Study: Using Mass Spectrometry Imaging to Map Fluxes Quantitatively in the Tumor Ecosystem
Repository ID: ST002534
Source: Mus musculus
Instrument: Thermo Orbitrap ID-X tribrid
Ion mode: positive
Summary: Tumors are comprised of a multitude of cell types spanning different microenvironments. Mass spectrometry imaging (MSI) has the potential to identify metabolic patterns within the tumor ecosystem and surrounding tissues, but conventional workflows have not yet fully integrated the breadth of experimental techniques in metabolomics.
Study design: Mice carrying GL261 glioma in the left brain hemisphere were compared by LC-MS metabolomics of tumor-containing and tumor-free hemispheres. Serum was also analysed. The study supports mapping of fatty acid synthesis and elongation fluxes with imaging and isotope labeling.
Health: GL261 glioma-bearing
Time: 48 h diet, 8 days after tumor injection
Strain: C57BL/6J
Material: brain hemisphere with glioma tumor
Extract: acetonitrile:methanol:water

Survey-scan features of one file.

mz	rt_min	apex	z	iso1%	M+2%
132.056	4.91	8.8e3	-	-	-
167.076	4.91	7.4e3	-	-	-
217.155	4.91	7.3e3	-	-	-
123.100	4.91	6.9e3	-	-	-
131.088	4.91	5.4e3	-	-	-
474.003	4.91	5.2e3	-	-	-
356.218	4.91	5.2e3	-	-	-
329.174	4.91	4.2e3	-	-	-
151.096	4.91	3.8e3	-	-	-
394.207	4.91	3.4e3	-	-	-
80.024	4.91	3.4e3	-	-	-
745.255	4.91	3.2e3	-	-	-
196.062	4.91	2.4e3	-	-	-
194.085	4.94	3.9e4	-	-	-
733.256	4.94	3.2e4	1	42	10
73.084	4.94	3.1e4	-	-	-
367.143	4.94	7.0e3	-	-	-
551.980	4.94	5.8e3	-	-	-
129.102	4.94	4.5e3	-	-	-
186.076	4.94	4.2e3	-	-	-
357.009	4.94	4.0e3	-	-	-
417.245	4.94	3.7e3	-	-	-
100.112	4.94	3.6e3	-	-	-
192.123	4.94	3.4e3	-	-	-
239.149	4.94	2.4e3	-	-	-
230.114	4.97	8.7e3	-	-	-
117.067	4.97	8.1e3	-	-	-
203.103	4.97	6.9e3	-	-	-
75.010	4.97	4.8e3	-	-	-
126.055	4.97	4.2e3	-	-	-
284.135	4.97	3.7e3	-	-	-
87.044	4.97	3.7e3	-	-	-
113.060	4.97	3.0e3	-	-	-
127.086	4.97	2.9e3	-	-	-
163.054	5.00	3.7e4	-	-	-
362.086	5.00	2.3e4	-	-	-
240.109	5.00	2.2e4	-	-	-
160.094	5.00	1.0e4	-	-	-
132.102	5.00	8.1e3	-	-	-
103.956	5.00	7.9e3	-	-	-
456.883	5.00	6.8e3	-	-	-
534.860	5.00	5.1e3	-	-	-
216.123	5.00	5.0e3	-	-	-
214.099	5.00	4.9e3	-	-	-
132.065	5.00	3.5e3	-	-	-
203.082	5.00	3.3e3	-	-	-
78.009	5.00	3.1e3	-	-	-
786.164	5.04	3.7e4	1	25	-
93.040	5.04	2.3e4	-	-	-
116.064	5.04	1.3e4	-	-	-
132.055	5.04	8.4e3	-	-	-
111.080	5.04	2.6e3	-	-	-
116.066	5.07	1.9e4	-	-	-
116.065	5.07	1.1e4	-	-	-
103.075	5.07	7.1e3	-	-	-
89.060	5.07	6.7e3	-	-	-
116.081	5.07	6.6e3	-	-	-
116.060	5.07	6.4e3	-	-	-
131.118	5.07	6.2e3	-	-	-
116.058	5.07	3.6e3	-	-	-
116.082	5.07	3.5e3	-	-	-
152.082	5.07	3.3e3	-	-	-
731.240	5.10	4.4e4	1	56	-
219.019	5.10	3.1e4	-	-	-
231.134	5.10	2.9e4	-	-	-
117.068	5.10	2.7e4	-	-	-
327.158	5.10	1.9e4	-	-	-
194.048	5.10	1.5e4	-	-	-
138.053	5.10	1.1e4	-	-	-
198.089	5.10	1.0e4	-	-	-
172.116	5.10	9.6e3	-	-	-
141.999	5.10	7.6e3	-	-	-
170.117	5.10	5.1e3	-	-	-
71.062	5.10	4.1e3	-	-	-
198.149	5.10	2.9e3	-	-	-
124.076	5.10	2.7e3	-	-	-
98.984	5.13	4.1e4	-	-	-
362.121	5.13	2.9e4	-	-	-
116.077	5.13	1.4e4	-	-	-
146.080	5.13	1.4e4	-	-	-
203.139	5.13	1.3e4	-	-	-
430.157	5.13	1.1e4	-	-	-
160.034	5.13	1.1e4	-	-	-
221.017	5.13	9.8e3	-	-	-
247.129	5.13	8.5e3	-	-	-
347.017	5.13	7.0e3	-	-	-
105.954	5.13	6.5e3	-	-	-
107.060	5.13	5.4e3	-	-	-
80.037	5.13	4.7e3	-	-	-
378.905	5.13	4.0e3	-	-	-
77.013	5.13	2.7e3	-	-	-
269.040	5.16	4.0e4	-	-	-
242.066	5.16	3.1e4	-	-	-
136.062	5.16	2.3e4	-	-	-
95.060	5.16	1.5e4	-	-	-
100.076	5.16	1.4e4	-	-	-
264.048	5.16	1.4e4	-	-	-
173.021	5.16	1.4e4	-	-	-
133.062	5.16	1.2e4	-	-	-
90.091	5.16	1.2e4	-	-	-
121.086	5.16	1.2e4	-	-	-
291.022	5.16	1.1e4	-	-	-
95.013	5.16	1.1e4	-	-	-
224.055	5.16	1.0e4	-	-	-
132.056	5.16	9.8e3	-	-	-
134.081	5.16	9.6e3	-	-	-
93.045	5.16	8.9e3	-	-	-
152.071	5.16	8.6e3	-	-	-
83.060	5.16	8.5e3	-	-	-
343.161	5.16	6.4e3	-	-	-
237.911	5.16	4.9e3	-	-	-
146.092	5.20	1.3e4	-	-	-
275.135	5.20	1.2e4	-	-	-
247.054	5.20	1.1e4	-	-	-
126.102	5.20	9.2e3	-	-	-
153.041	5.20	7.7e3	-	-	-
176.971	5.20	7.3e3	-	-	-
109.076	5.20	6.2e3	-	-	-
250.051	5.20	5.4e3	-	-	-
146.081	5.23	5.4e4	-	-	-
231.170	5.23	4.7e4	1	14	-
306.081	5.23	3.5e4	-	-	-
104.070	5.23	2.5e4	1	15	-
190.144	5.23	1.4e4	-	-	-
201.016	5.23	1.0e4	-	-	-
121.965	5.23	7.5e3	-	-	-
128.070	5.23	6.1e3	-	-	-
105.045	5.26	3.1e4	-	-	-
95.060	5.26	2.5e4	-	-	-
114.091	5.26	1.5e4	-	-	-
153.060	5.26	1.4e4	-	-	-
158.154	5.26	1.2e4	-	-	-
96.068	5.26	9.2e3	-	-	-
132.102	5.26	9.1e3	-	-	-
147.984	5.26	6.0e3	-	-	-
170.089	5.29	2.2e4	-	-	-
148.060	5.29	1.2e4	-	-	-
174.033	5.29	1.1e4	-	-	-
393.330	5.35	3.8e4	-	-	-
85.028	5.35	3.3e4	-	-	-
162.161	5.35	3.1e4	-	-	-
130.159	5.35	2.5e4	-	-	-
162.135	5.35	1.7e4	-	-	-
161.495	5.35	1.4e4	-	-	-
111.055	5.35	1.4e4	-	-	-
147.120	5.38	5.1e4	-	-	-
350.121	5.38	4.3e4	-	-	-
332.075	5.38	3.7e4	-	-	-
103.038	5.38	3.5e4	-	-	-
146.978	5.38	3.3e4	-	-	-
118.064	5.38	2.9e4	-	-	-
137.060	5.38	2.8e4	-	-	-
162.732	5.38	2.5e4	-	-	-
797.251	5.38	1.9e4	-	-	-
121.065	5.38	1.8e4	-	-	-
90.091	5.38	1.4e4	-	-	-
161.092	5.41	6.0e4	-	-	-
102.090	5.41	4.2e4	-	-	-
144.065	5.41	3.3e4	-	-	-
123.043	5.41	2.1e4	-	-	-
172.116	5.41	2.0e4	-	-	-
247.165	5.41	1.7e4	-	-	-
147.043	5.41	1.6e4	-	-	-
103.054	5.41	1.5e4	-	-	-
145.134	5.41	1.3e4	-	-	-
89.060	5.41	1.1e4	-	-	-
86.060	5.41	1.1e4	-	-	-
133.063	5.41	9.3e3	-	-	-
101.059	5.45	3.5e4	-	-	-
161.130	5.45	3.1e4	-	-	-
248.113	5.45	1.4e4	-	-	-
166.053	5.48	5.9e4	-	-	-
233.915	5.48	5.5e4	-	-	-
104.037	5.48	3.6e4	-	-	-
87.044	5.48	3.5e4	-	-	-
120.066	5.48	1.3e4	-	-	-
131.118	5.48	1.1e4	-	-	-
130.050	5.48	9.5e3	-	-	-
123.964	5.51	3.6e4	-	-	-
190.107	5.51	2.7e4	-	-	-
116.143	5.51	2.5e4	-	-	-
103.956	5.51	2.1e4	-	-	-
144.102	5.51	1.9e4	-	-	-
322.107	5.51	1.8e4	-	-	-
235.913	5.54	4.6e4	-	-	-
229.118	5.54	4.2e4	-	-	-
380.973	5.54	3.3e4	-	-	-
148.060	5.54	3.2e4	-	-	-
160.128	5.54	2.2e4	-	-	-
393.831	5.54	2.0e4	-	-	-
260.074	5.54	1.9e4	-	-	-
138.091	5.54	1.7e4	-	-	-
100.075	5.54	1.6e4	-	-	-
318.025	5.54	9.8e3	-	-	-
458.950	5.54	9.7e3	-	-	-
237.911	5.54	9.4e3	-	-	-
86.096	5.54	6.6e3	-	-	-
176.091	5.54	4.4e3	-	-	-
204.098	5.54	4.0e3	-	-	-
150.058	5.54	3.9e3	-	-	-
159.113	5.54	3.5e3	-	-	-
387.019	5.57	3.1e4	-	-	-
261.058	5.57	2.3e4	-	-	-
199.021	5.57	1.6e4	-	-	-
176.971	5.57	1.5e4	-	-	-
340.980	5.57	1.3e4	-	-	-
376.017	5.57	1.3e4	-	-	-
95.060	5.57	1.3e4	-	-	-
158.154	5.57	1.3e4	-	-	-
177.039	5.57	1.2e4	-	-	-
375.053	5.57	1.2e4	-	-	-
171.149	5.57	6.6e3	-	-	-
261.120	5.57	6.4e3	-	-	-
357.213	5.57	6.2e3	-	-	-
263.002	5.57	5.7e3	-	-	-
167.048	5.57	5.3e3	-	-	-
287.060	5.57	5.0e3	-	-	-
236.977	5.57	4.6e3	-	-	-
146.081	5.57	4.5e3	-	-	-
93.034	5.57	3.0e3	-	-	-
205.066	5.60	4.5e4	-	-	-
239.139	5.60	3.3e4	1	15	-
81.044	5.60	3.2e4	1	13	-
190.107	5.60	2.9e4	-	-	-
389.086	5.60	1.3e4	-	-	-
231.098	5.60	1.2e4	-	-	-
464.997	5.60	1.0e4	-	-	-
280.103	5.60	1.0e4	-	-	-
386.023	5.60	9.9e3	-	-	-
106.052	5.60	8.5e3	-	-	-
734.570	5.60	8.3e3	-	-	-
234.073	5.60	7.2e3	-	-	-
365.105	5.60	6.7e3	-	-	-
308.045	5.60	5.7e3	-	-	-
125.107	5.60	5.7e3	-	-	-
618.183	5.60	4.0e3	-	-	-
229.115	5.60	4.0e3	-	-	-
217.154	5.60	3.8e3	-	-	-
178.071	5.60	3.4e3	-	-	-
112.075	5.60	3.4e3	-	-	-
146.092	5.60	2.6e3	-	-	-
203.183	5.60	2.6e3	-	-	-
277.128	5.60	2.5e3	-	-	-
234.077	5.63	5.4e4	1	9	11
246.145	5.63	1.7e4	-	-	-
371.113	5.63	1.6e4	-	-	-
309.042	5.63	1.6e4	-	-	-
189.087	5.63	1.3e4	-	-	-
87.044	5.63	1.2e4	-	-	-
148.097	5.63	1.0e4	-	-	-
250.051	5.63	7.6e3	-	-	-
241.155	5.63	6.5e3	-	-	-
199.180	5.63	6.1e3	-	-	-
394.332	5.63	6.0e3	-	-	-
208.064	5.63	5.7e3	-	-	-
195.123	5.63	5.0e3	-	-	-
227.102	5.63	5.0e3	-	-	-
276.930	5.63	4.4e3	-	-	-
419.017	5.63	2.8e3	-	-	-
152.107	5.63	2.6e3	-	-	-
80.049	5.66	3.3e4	-	-	-
277.089	5.66	3.2e4	1	12	-
123.055	5.66	3.1e4	-	-	-
112.050	5.66	2.2e4	-	-	-
148.060	5.66	1.9e4	-	-	-
175.106	5.66	1.7e4	-	-	-
431.141	5.66	1.6e4	-	-	-
145.133	5.66	1.1e4	-	-	-
284.080	5.66	9.4e3	-	-	-
83.060	5.66	8.5e3	-	-	-
117.065	5.66	8.3e3	-	-	-
133.063	5.66	7.7e3	-	-	-
189.123	5.66	7.4e3	-	-	-
291.068	5.66	5.6e3	-	-	-
226.180	5.66	5.3e3	-	-	-
115.087	5.66	4.8e3	-	-	-
405.144	5.66	4.2e3	-	-	-
198.123	5.66	4.2e3	-	-	-
166.107	5.66	3.9e3	-	-	-
134.045	5.66	3.9e3	-	-	-
154.123	5.66	3.2e3	-	-	-
330.073	5.66	3.1e3	-	-	-
137.046	5.69	3.9e4	-	-	-
312.117	5.69	2.8e4	1	12	-
180.065	5.69	1.9e4	-	-	-
365.174	5.69	1.4e4	-	-	-
220.082	5.69	9.5e3	-	-	-
453.123	5.69	9.3e3	-	-	-
132.064	5.69	8.9e3	-	-	-
287.067	5.69	7.5e3	-	-	-
359.156	5.69	5.3e3	-	-	-
215.102	5.69	5.2e3	-	-	-
213.037	5.69	5.1e3	-	-	-
276.155	5.69	4.6e3	-	-	-
126.066	5.69	4.4e3	-	-	-
110.060	5.69	4.3e3	-	-	-
283.042	5.69	4.3e3	-	-	-
365.207	5.69	4.2e3	-	-	-
197.090	5.69	3.7e3	-	-	-
193.133	5.69	3.6e3	-	-	-
131.081	5.69	3.6e3	-	-	-
127.073	5.72	5.0e4	-	-	-
104.037	5.72	3.0e4	-	-	-
259.045	5.72	2.5e4	-	-	-
198.076	5.72	2.4e4	-	-	-
233.063	5.72	1.7e4	-	-	-
84.081	5.72	8.3e3	-	-	-
112.076	5.72	7.1e3	-	-	-
139.050	5.72	5.7e3	-	-	-
263.068	5.72	5.0e3	-	-	-
276.144	5.72	4.5e3	-	-	-
88.039	5.72	3.7e3	-	-	-
149.023	5.72	3.5e3	-	-	-
276.195	5.72	3.4e3	-	-	-
100.112	5.72	2.9e3	-	-	-
534.860	5.72	2.7e3	-	-	-
82.065	5.72	2.5e3	-	-	-
169.086	5.72	2.3e3	-	-	-
105.045	5.76	3.5e4	1	16	-
117.066	5.76	2.5e4	-	-	-
202.180	5.76	1.8e4	-	-	-
286.140	5.76	1.6e4	-	-	-
574.095	5.76	1.3e4	-	-	-
132.056	5.76	8.3e3	-	-	-
152.071	5.76	7.4e3	-	-	-
198.124	5.76	6.0e3	-	-	-
166.086	5.76	4.4e3	-	-	-
151.061	5.76	4.0e3	-	-	-
122.081	5.76	2.9e3	-	-	-
257.149	5.76	2.8e3	-	-	-
444.404	5.76	2.5e3	-	-	-
77.013	5.76	2.5e3	-	-	-
222.043	5.76	2.3e3	-	-	-
365.113	5.79	3.3e4	-	-	-
116.143	5.79	2.9e4	-	-	-
88.112	5.79	2.5e4	-	-	-
203.139	5.79	1.1e4	-	-	-
469.938	5.79	9.2e3	1	25	-
103.075	5.79	7.5e3	-	-	-
74.096	5.79	7.0e3	-	-	-
389.104	5.79	6.8e3	-	-	-
236.938	5.79	6.7e3	-	-	-
474.893	5.79	6.2e3	-	-	-
188.102	5.79	5.6e3	-	-	-
552.871	5.79	5.4e3	-	-	-
128.953	5.79	5.0e3	-	-	-
547.915	5.79	5.0e3	-	-	-
113.071	5.79	4.9e3	-	-	-
391.960	5.79	4.2e3	-	-	-
382.877	5.79	4.2e3	-	-	-
451.928	5.79	3.7e3	-	-	-
166.072	5.79	3.6e3	-	-	-
460.854	5.79	3.6e3	-	-	-
529.905	5.79	3.4e3	-	-	-
441.105	5.79	3.2e3	-	-	-
405.199	5.79	2.3e3	-	-	-
90.055	5.82	5.7e4	-	-	-
222.097	5.82	1.5e4	-	-	-
213.073	5.82	1.5e4	-	-	-
263.069	5.82	1.4e4	-	-	-
126.066	5.82	1.4e4	-	-	-
90.091	5.82	1.4e4	-	-	-
247.129	5.82	1.2e4	-	-	-
132.102	5.82	1.1e4	-	-	-
90.054	5.82	1.1e4	-	-	-
133.063	5.82	7.6e3	-	-	-
72.081	5.82	7.6e3	-	-	-
422.106	5.82	6.9e3	-	-	-
288.203	5.82	3.8e3	-	-	-
105.070	5.82	3.1e3	-	-	-
210.133	5.82	3.0e3	-	-	-
203.053	5.82	2.5e3	-	-	-
260.197	5.82	2.4e3	-	-	-
385.121	5.85	4.3e4	-	-	-
120.064	5.85	4.1e4	-	-	-
385.117	5.85	1.3e4	-	-	-
145.133	5.85	1.1e4	-	-	-
407.111	5.85	9.9e3	-	-	-
84.044	5.85	8.0e3	-	-	-
130.086	5.85	6.4e3	-	-	-
87.044	5.85	5.7e3	-	-	-
456.883	5.85	4.5e3	-	-	-
96.044	5.85	3.9e3	-	-	-
203.048	5.85	2.6e3	-	-	-
126.066	5.88	2.3e4	-	-	-
384.150	5.88	2.0e4	1	14	-
188.103	5.88	1.8e4	-	-	-
95.060	5.88	1.6e4	-	-	-
88.076	5.88	9.2e3	-	-	-
93.045	5.88	8.4e3	-	-	-
366.139	5.88	7.1e3	-	-	-
151.061	5.88	4.2e3	-	-	-
222.149	5.88	4.1e3	-	-	-
206.048	5.92	4.0e4	-	-	-
596.217	5.92	2.6e4	-	-	-
431.141	5.92	1.9e4	-	-	-
168.077	5.92	1.7e4	-	-	-
216.087	5.92	1.6e4	-	-	-
298.956	5.92	1.1e4	-	-	-
274.187	5.92	9.5e3	-	-	-
